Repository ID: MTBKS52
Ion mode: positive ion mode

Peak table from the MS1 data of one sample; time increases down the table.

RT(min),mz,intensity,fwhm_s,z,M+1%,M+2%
15.75,563.496,2.8e1,4,-,-,-
15.75,499.447,1.4e1,3,-,-,-
15.75,599.371,4.6e1,5,-,-,-
15.75,512.494,4.3e1,5,-,-,-
15.75,939.517,4.3e1,10,-,-,-
15.75,617.384,3.5e1,5,-,-,-
15.75,383.254,2.5e1,5,-,-,-
15.75,700.610,2.2e1,3,-,-,-
15.75,643.542,2.0e1,4,-,-,-
15.75,115.968,1.9e1,9,-,-,-
15.75,728.652,1.8e1,3,-,-,-
15.75,470.447,1.8e1,4,-,-,-
15.75,495.433,1.3e1,7,-,-,-
15.76,143.963,6.5e1,22,-,-,-
15.76,609.565,3.9e1,9,-,-,-
15.76,528.510,2.7e1,7,-,-,-
15.77,658.568,4.6e1,6,-,-,-
15.77,532.455,3.9e1,3,-,-,-
15.77,520.457,3.4e1,4,-,-,-
15.77,561.488,3.4e1,15,-,-,-
15.77,782.516,2.5e1,5,-,-,-
15.77,492.420,2.3e1,3,-,-,-
15.77,689.623,1.9e1,4,-,-,-
15.77,1167.558,1.5e1,6,-,-,-
15.78,607.392,7.7e1,5,-,-,-
15.78,550.499,7.6e1,8,-,-,-
15.78,636.587,6.1e1,3,-,-,-
15.78,141.964,5.6e1,6,-,-,-
15.78,814.459,4.7e1,3,-,-,-
15.78,406.309,4.6e1,4,1,36,-
15.78,485.310,4.4e1,6,-,-,-
15.78,608.383,4.3e1,3,-,-,-
15.78,399.201,3.3e1,4,-,-,-
15.78,639.609,3.2e1,6,-,-,-
15.78,482.450,3.1e1,7,-,-,-
15.78,553.361,2.6e1,3,-,-,-
15.78,927.157,2.2e1,13,-,-,-
15.78,601.374,1.7e1,4,-,-,-
15.79,354.178,7.2e1,4,-,-,-
15.79,565.513,5.1e1,15,-,-,-
15.79,496.446,3.3e1,4,-,-,-
15.79,356.181,3.1e1,4,-,-,-
15.79,500.476,1.8e1,4,-,-,-
15.80,112.521,4.1e1,5,-,-,-
15.80,586.494,3.7e1,11,-,-,-
15.80,525.489,2.9e1,10,-,-,-
15.80,527.501,2.1e1,4,-,-,-
15.80,142.993,2.0e1,9,-,-,-
15.80,571.439,2.0e1,4,-,-,-
15.80,100.962,1.4e1,6,-,-,-
15.81,616.540,6.0e1,9,1,48,-
15.81,144.984,5.9e1,6,-,-,-
15.81,664.627,4.6e1,5,-,-,-
15.81,662.610,4.4e1,8,-,-,-
15.81,619.555,3.5e1,6,-,-,-
15.81,605.551,3.4e1,4,-,-,-
15.81,722.681,1.5e1,5,-,-,-
15.81,596.568,6.2e1,5,-,-,-
15.81,588.512,6.0e1,5,-,-,-
15.81,634.570,6.0e1,6,-,-,-
15.81,471.310,2.3e1,4,-,-,-
15.82,610.586,5.6e1,12,-,-,-
15.82,650.609,5.3e1,8,-,-,-
15.82,630.543,5.3e1,5,-,-,-
15.82,638.604,4.6e1,9,-,-,-
15.82,243.876,4.2e1,6,-,-,-
15.82,688.625,3.8e1,9,-,-,-
15.82,570.555,3.6e1,5,-,-,-
15.82,600.507,3.4e1,4,-,-,-
15.82,714.624,2.3e1,5,-,-,-
15.83,524.482,6.6e1,7,-,-,-
15.83,539.500,4.1e1,13,-,-,-
15.83,614.534,4.1e1,5,-,-,-
15.83,498.469,2.9e1,5,-,-,-
15.83,587.489,2.4e1,5,-,-,-
15.83,665.630,2.3e1,7,-,-,-
15.83,653.587,2.2e1,5,-,-,-
15.84,632.565,6.0e1,8,-,-,-
15.84,602.511,5.5e1,3,-,-,-
15.84,670.584,2.5e1,7,-,-,-
15.84,969.520,1.8e1,4,-,-,-
15.84,486.465,1.3e1,9,-,-,-
15.85,711.410,7.3e1,4,-,-,-
15.85,144.986,4.7e1,3,-,-,-
15.85,141.956,3.8e1,5,-,-,-
15.85,716.634,2.3e1,2,-,-,-
15.85,718.665,2.3e1,5,-,-,-
15.85,682.605,2.3e1,5,-,-,-
15.86,648.592,7.0e1,20,-,-,-
15.86,551.489,4.8e1,4,-,-,-
15.86,690.630,3.8e1,11,-,-,-
15.86,512.486,3.8e1,9,-,-,-
15.86,338.324,3.1e1,4,-,-,-
15.86,542.535,2.9e1,6,-,-,-
15.86,455.260,1.8e1,8,-,-,-
15.86,138.982,1.6e1,7,-,-,-
15.86,600.377,5.8e1,4,-,-,-
15.86,638.608,4.6e1,9,-,-,-
15.86,599.375,4.0e1,7,-,-,-
15.86,112.522,3.6e1,10,-,-,-
